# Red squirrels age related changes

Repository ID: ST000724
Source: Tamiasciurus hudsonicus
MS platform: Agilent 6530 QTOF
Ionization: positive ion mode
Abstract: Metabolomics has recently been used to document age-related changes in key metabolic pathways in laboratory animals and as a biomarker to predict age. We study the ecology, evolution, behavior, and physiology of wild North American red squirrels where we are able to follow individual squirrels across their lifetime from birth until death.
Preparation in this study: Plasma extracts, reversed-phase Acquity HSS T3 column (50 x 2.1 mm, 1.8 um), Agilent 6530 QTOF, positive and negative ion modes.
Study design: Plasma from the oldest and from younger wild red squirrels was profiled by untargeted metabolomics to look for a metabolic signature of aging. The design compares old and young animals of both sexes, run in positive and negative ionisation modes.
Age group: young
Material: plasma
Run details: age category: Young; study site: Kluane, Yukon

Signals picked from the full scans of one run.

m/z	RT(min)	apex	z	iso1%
799.534	24.01	5.2e3	-	-
800.025	24.01	5.1e3	1	32
167.009	24.01	4.6e3	-	-
864.507	24.01	4.1e3	1	57
882.481	24.01	4.1e3	1	50
126.985	24.01	3.5e3	-	-
138.972	24.01	3.4e3	-	-
98.962	24.01	3.3e3	-	-
417.740	24.01	3.3e3	2	62
835.564	24.01	3.2e3	-	-
176.953	24.01	3.0e3	-	-
808.532	24.01	2.8e3	-	-
140.995	24.02	1.5e4	-	-
141.959	24.02	1.4e4	-	-
669.558	24.02	1.0e4	1	52
127.957	24.02	9.8e3	-	-
702.545	24.02	8.1e3	-	-
182.970	24.02	6.8e3	-	-
671.571	24.02	6.4e3	1	41
142.990	24.02	5.9e3	-	-
174.958	24.02	5.2e3	-	-
879.743	24.02	5.2e3	1	64
724.527	24.02	4.5e3	-	-
901.724	24.02	4.5e3	-	-
361.168	24.02	3.5e3	-	-
899.712	24.02	3.3e3	1	74
133.931	24.02	3.0e3	-	-
419.245	24.03	4.1e3	2	83
856.549	24.03	3.6e3	1	50
718.541	24.03	3.6e3	-	-
147.952	24.03	2.9e3	-	-
214.988	24.03	2.7e3	-	-
787.527	24.04	9.7e3	2	95
790.535	24.04	9.5e3	2	82
846.526	24.04	5.5e3	1	56
796.516	24.04	5.1e3	2	77
876.549	24.04	4.6e3	1	69
836.505	24.04	4.2e3	1	59
809.520	24.04	3.3e3	2	84
898.484	24.04	2.6e3	1	49
775.527	24.05	1.4e4	2	94
589.248	24.05	1.1e4	1	39
854.567	24.05	9.8e3	1	59
337.168	24.05	9.8e3	1	18
832.550	24.05	8.4e3	1	55
784.522	24.05	7.7e3	2	65
406.741	24.05	6.9e3	-	-
840.510	24.05	5.3e3	1	50
405.740	24.05	5.2e3	2	57
858.484	24.05	4.7e3	1	66
691.572	24.05	3.9e3	1	45
407.741	24.05	3.3e3	2	45
760.552	24.05	3.1e3	-	-
777.032	24.05	2.9e3	-	-
794.529	24.06	2.6e3	-	-
749.036	24.06	1.6e4	2	95
752.041	24.06	7.3e3	2	112
759.022	24.06	6.4e3	-	-
755.026	24.06	2.7e3	-	-
792.549	24.07	5.7e3	-	-
776.575	24.08	1.0e4	1	51
728.554	24.09	6.8e3	-	-
399.763	24.09	4.9e3	2	55
731.032	24.09	4.0e3	-	-
184.073	24.09	3.7e3	-	-
731.533	24.10	1.3e4	2	85
728.028	24.10	3.8e3	1	55
397.263	24.11	3.9e3	-	-
380.251	24.11	1.6e4	2	50
798.509	24.11	1.2e4	1	59
401.763	24.11	1.1e4	2	46
381.250	24.11	8.3e3	2	40
379.251	24.11	5.2e3	-	-
761.033	24.11	3.9e3	2	119
434.762	24.12	5.2e3	2	46
793.548	24.12	5.1e3	-	-
786.038	24.12	3.9e3	2	122
824.572	24.12	3.4e3	-	-
795.519	24.12	3.3e3	2	60
770.024	24.12	2.9e3	1	68
764.034	24.13	2.5e3	1	73
669.558	24.14	5.8e3	1	64
777.556	24.14	5.6e3	-	-
403.756	24.14	5.2e3	2	44
167.010	24.14	3.6e3	-	-
671.573	24.14	3.5e3	1	43
777.050	24.14	3.4e3	1	70
774.043	24.15	9.1e3	2	97
783.027	24.15	4.9e3	1	80
526.331	24.15	3.3e3	1	38
896.536	24.15	3.1e3	-	-
947.497	24.15	2.9e3	1	65
782.023	24.15	2.7e3	-	-
816.028	24.15	2.7e3	-	-
370.353	24.15	2.5e3	-	-
431.750	24.16	8.1e3	2	54
361.167	24.16	7.0e3	1	21
728.535	24.16	5.7e3	-	-
835.028	24.16	5.3e3	2	102
430.747	24.16	4.5e3	2	56
890.522	24.16	3.8e3	-	-
815.532	24.16	3.7e3	2	75
908.496	24.16	3.5e3	1	68
825.545	24.16	1.3e4	2	95
706.547	24.16	1.2e4	1	43
615.263	24.16	7.7e3	-	-
795.030	24.16	3.4e3	-	-
502.331	24.17	1.4e4	1	30
813.542	24.17	1.0e4	2	87
764.526	24.17	9.6e3	1	61
800.534	24.17	6.2e3	2	90
391.755	24.17	5.9e3	2	49
794.543	24.17	4.3e3	-	-
804.035	24.17	4.1e3	-	-
785.035	24.22	2.9e3	-	-
801.542	24.23	1.5e4	2	93
797.524	24.23	6.9e3	2	84
776.031	24.23	4.3e3	-	-
788.537	24.24	1.2e4	2	98
810.535	24.24	9.3e3	1	64
337.167	24.24	7.2e3	1	27
406.741	24.24	6.5e3	2	54
285.133	24.24	4.7e3	2	40
812.030	24.24	4.4e3	2	65
803.044	24.24	4.1e3	1	55
810.029	24.24	3.2e3	-	-
398.756	24.24	2.8e3	-	-
751.572	24.25	1.5e4	1	54
419.749	24.25	1.2e4	-	-
792.040	24.25	6.4e3	-	-
762.521	24.25	6.1e3	-	-
420.748	24.25	5.8e3	2	56
418.749	24.25	5.5e3	2	68
384.273	24.25	5.4e3	2	40
775.547	24.25	5.3e3	2	71
678.543	24.25	4.4e3	1	49
407.741	24.25	4.0e3	-	-
824.573	24.26	8.1e3	1	63
367.335	24.26	4.4e3	1	35
803.563	24.26	4.0e3	-	-
616.266	24.26	3.8e3	-	-
872.534	24.26	3.7e3	-	-
846.549	24.26	3.5e3	1	70
923.500	24.26	2.8e3	1	70
113.976	24.26	2.6e3	-	-
145.954	24.27	1.6e4	1	10
99.969	24.27	1.4e4	-	-
141.959	24.27	1.2e4	-	-
140.995	24.27	1.2e4	-	-
369.352	24.27	8.0e3	1	31
182.970	24.27	5.5e3	-	-
716.558	24.27	5.2e3	-	-
142.990	24.27	4.7e3	-	-
116.986	24.27	4.5e3	-	-
866.522	24.27	4.5e3	1	51
159.982	24.27	4.3e3	-	-
862.509	24.27	3.1e3	-	-
407.249	24.27	2.8e3	-	-
385.754	24.28	1.6e4	2	47
794.566	24.28	1.5e4	1	56
816.548	24.28	9.3e3	1	56
669.559	24.28	7.8e3	1	46
101.965	24.28	5.0e3	-	-
174.959	24.28	3.7e3	-	-
671.571	24.28	3.6e3	1	45
138.972	24.28	3.4e3	-	-
749.613	24.28	3.1e3	-	-
878.559	24.28	3.0e3	-	-
873.525	24.28	2.6e3	-	-
127.957	24.29	7.9e3	-	-
776.539	24.29	6.5e3	2	81
173.961	24.29	5.9e3	-	-
469.366	24.29	5.8e3	1	29
788.546	24.29	5.1e3	-	-
780.041	24.29	4.9e3	-	-
798.539	24.29	4.0e3	1	52
884.496	24.29	3.8e3	1	59
738.540	24.29	3.4e3	-	-
786.026	24.29	3.2e3	-	-
205.987	24.29	3.1e3	-	-
126.986	24.29	3.0e3	-	-
98.962	24.29	2.8e3	-	-
429.373	24.30	4.2e3	-	-
167.010	24.30	4.0e3	-	-
790.555	24.30	3.1e3	-	-
792.551	24.31	1.6e4	1	54
372.272	24.31	9.3e3	2	58
420.250	24.31	5.2e3	-	-
763.541	24.31	4.7e3	2	54
772.036	24.31	2.6e3	1	77
401.768	24.31	2.6e3	-	-
381.257	24.31	2.6e3	2	51
404.762	24.31	4.1e3	-	-
763.054	24.31	3.6e3	-	-
617.277	24.31	3.5e3	1	39
817.048	24.32	6.0e3	-	-
504.344	24.32	4.2e3	1	36
813.542	24.33	1.2e4	2	89
822.531	24.33	5.6e3	2	93
431.748	24.34	5.8e3	-	-
432.256	24.34	4.4e3	-	-
430.748	24.34	3.8e3	2	47
847.535	24.34	3.0e3	2	75
825.540	24.35	8.7e3	2	98
766.562	24.35	8.0e3	-	-
835.549	24.35	5.0e3	1	60
385.168	24.35	4.5e3	1	25
835.031	24.35	4.0e3	1	79
781.043	24.35	3.0e3	-	-
890.521	24.35	2.8e3	1	60
838.552	24.35	2.6e3	1	76
444.258	24.35	2.5e3	-	-
908.495	24.35	2.5e3	-	-
444.760	24.35	2.5e3	-	-
739.572	24.36	1.6e4	-	-
378.271	24.36	6.6e3	2	51
435.768	24.36	4.2e3	2	59
773.562	24.36	2.6e3	-	-
591.263	24.36	6.5e3	1	43
704.566	24.36	4.8e3	-	-
432.756	24.36	4.1e3	1	39
818.051	24.36	2.7e3	-	-
478.330	24.37	1.4e4	1	30
814.547	24.37	7.5e3	2	60
823.531	24.37	5.6e3	2	72
742.567	24.37	2.7e3	1	53
361.169	24.38	6.0e3	-	-
790.560	24.38	3.7e3	1	55
801.541	24.39	1.6e4	2	110
811.549	24.39	7.1e3	1	61
811.031	24.39	7.0e3	1	64
740.526	24.41	4.8e3	1	49
789.546	24.41	4.3e3	2	100
720.557	24.41	3.9e3	1	55
799.036	24.41	2.7e3	2	82
716.524	24.50	9.0e3	1	47
786.532	24.50	7.9e3	2	85
777.541	24.51	1.6e4	2	92
478.330	24.51	1.1e4	1	27
790.544	24.51	6.3e3	1	48
591.262	24.51	5.0e3	1	43
406.749	24.51	3.8e3	2	50
789.540	24.51	3.3e3	2	93
381.351	24.51	3.0e3	1	33
408.747	24.51	2.8e3	2	42
854.568	24.51	2.8e3	1	52
799.540	24.51	2.6e3	-	-
804.552	24.51	1.5e4	1	70
84.960	24.51	6.9e3	-	-
754.572	24.51	5.7e3	1	49
407.747	24.51	5.2e3	2	52
814.562	24.51	3.9e3	-	-
806.055	24.51	3.8e3	-	-
141.961	24.51	3.3e3	-	-
420.260	24.51	3.2e3	-	-
410.763	24.51	3.1e3	2	50
125.986	24.52	1.7e4	-	-
143.959	24.52	1.2e4	-	-
802.550	24.52	1.1e4	2	99
184.985	24.52	9.6e3	1	6
168.983	24.52	8.0e3	-	-
812.034	24.52	5.0e3	1	57
145.955	24.52	4.4e3	-	-
743.605	24.52	3.8e3	1	55
99.969	24.52	3.8e3	-	-
140.995	24.52	3.2e3	-	-
827.557	24.53	6.3e3	2	105
812.561	24.53	5.7e3	-	-
361.167	24.53	4.3e3	1	22
141.958	24.53	3.9e3	-	-
820.582	24.53	3.8e3	1	56
432.757	24.53	3.7e3	2	55
730.576	24.54	4.5e3	1	59
837.045	24.54	3.4e3	2	99
768.572	24.55	1.1e4	1	45
815.558	24.55	6.8e3	2	106
730.572	24.55	5.2e3	-	-
824.545	24.55	3.8e3	2	115
791.051	24.55	2.7e3	-	-
803.557	24.62	1.6e4	2	91
504.346	24.62	9.7e3	1	34
812.547	24.62	9.5e3	2	80
791.572	24.62	3.7e3	-	-
431.388	24.63	1.4e4	1	30
337.168	24.63	6.2e3	1	24
764.527	24.63	6.0e3	1	48
617.279	24.63	5.2e3	1	45
783.045	24.63	2.6e3	-	-
429.370	24.63	2.6e3	-	-
430.382	24.64	7.1e3	-	-
99.970	24.64	6.2e3	-	-
748.535	24.64	5.6e3	1	51
385.280	24.64	5.5e3	2	66
419.756	24.64	3.9e3	-	-
886.514	24.64	3.3e3	-	-
421.757	24.64	2.9e3	2	47
842.570	24.64	2.7e3	1	70
143.959	24.65	1.6e4	-	-
184.986	24.65	1.3e4	1	7
168.983	24.65	1.1e4	1	17
84.960	24.65	1.0e4	-	-
420.756	24.65	6.2e3	2	52
145.954	24.65	5.8e3	-	-
777.067	24.65	5.3e3	2	99
141.959	24.65	5.3e3	-	-
140.995	24.65	4.2e3	-	-
127.957	24.65	3.2e3	-	-
116.986	24.65	2.7e3	-	-
478.331	24.66	4.6e3	-	-
423.770	24.66	4.3e3	2	67
381.352	24.66	4.1e3	-	-
433.268	24.66	3.2e3	-	-
825.558	24.66	3.0e3	1	80
778.557	24.66	2.7e3	-	-
820.582	24.66	1.5e4	1	59
925.514	24.69	4.2e3	1	73
592.265	24.69	3.1e3	-	-
627.534	24.69	2.8e3	1	61
718.574	24.70	8.0e3	1	49
789.565	24.70	6.5e3	-	-
828.561	24.70	2.5e3	2	70
669.558	24.71	7.3e3	1	49
671.572	24.71	3.8e3	1	47
856.582	24.71	1.5e4	1	58
819.052	24.71	3.8e3	-	-
909.548	24.71	2.9e3	1	54
591.264	24.72	7.2e3	-	-
813.054	24.72	3.0e3	-	-
816.578	24.74	7.6e3	1	57
417.770	24.74	7.0e3	1	22
814.570	24.74	4.0e3	-	-
754.553	24.75	6.4e3	-	-
822.583	24.75	5.9e3	1	54
436.776	24.75	2.6e3	2	65
386.762	24.76	5.5e3	2	41
605.280	24.76	4.4e3	1	40
173.961	24.76	3.0e3	-	-
829.592	24.76	2.6e3	-	-
84.960	24.76	1.3e4	-	-
168.982	24.76	1.3e4	1	17
145.954	24.76	8.5e3	1	8
186.981	24.76	6.8e3	-	-
99.969	24.76	6.6e3	-	-
140.995	24.76	5.4e3	-	-
781.563	24.76	4.4e3	-	-
127.957	24.76	4.0e3	-	-
764.558	24.76	4.0e3	1	53
776.575	24.76	3.5e3	-	-
530.361	24.76	2.9e3	-	-
116.986	24.76	2.8e3	-	-
167.010	24.76	2.6e3	-	-
184.985	24.77	1.6e4	-	-
424.777	24.77	1.1e4	2	55
791.561	24.77	6.2e3	-	-
337.166	24.77	5.1e3	1	28
820.061	24.77	4.0e3	-	-
814.063	24.77	2.9e3	-	-
821.052	24.77	2.6e3	-	-
142.990	24.77	2.6e3	-	-
159.982	24.77	2.6e3	-	-
492.345	24.78	6.6e3	1	32
800.561	24.78	4.9e3	2	91
414.757	24.78	2.9e3	2	82
413.758	24.78	2.8e3	-	-
141.959	24.79	6.7e3	-	-
798.056	24.79	6.4e3	-	-
700.528	24.79	4.9e3	1	46
730.541	24.79	4.5e3	-	-
808.047	24.80	3.5e3	1	67
817.067	24.81	6.1e3	-	-
619.293	24.81	4.4e3	1	40
825.552	24.81	3.8e3	2	88
813.041	24.81	3.8e3	1	81
804.057	24.82	8.4e3	1	48
420.756	24.82	8.1e3	2	60
506.360	24.82	4.3e3	-	-
796.060	24.82	3.5e3	1	47
433.765	24.82	3.4e3	2	54
433.268	24.82	2.9e3	-	-
742.543	24.83	1.1e4	1	48
412.768	24.83	5.3e3	-	-
403.773	24.83	4.2e3	2	47
805.567	24.83	4.0e3	-	-
504.344	24.83	2.6e3	-	-
795.057	24.84	3.4e3	-	-
792.055	24.85	5.5e3	1	53
801.047	24.85	3.6e3	1	65
784.056	24.85	2.7e3	-	-
750.544	24.86	1.2e4	1	39
788.546	24.92	9.8e3	2	97
718.539	24.92	6.9e3	1	47
771.572	24.92	5.5e3	2	87
781.058	24.92	4.9e3	1	42
788.046	24.92	3.0e3	-	-
702.543	24.93	5.1e3	1	50
339.183	24.94	8.9e3	1	25
726.544	24.94	7.1e3	1	54
591.263	24.94	6.1e3	1	47
421.268	24.94	5.3e3	2	63
407.756	24.94	4.8e3	1	33
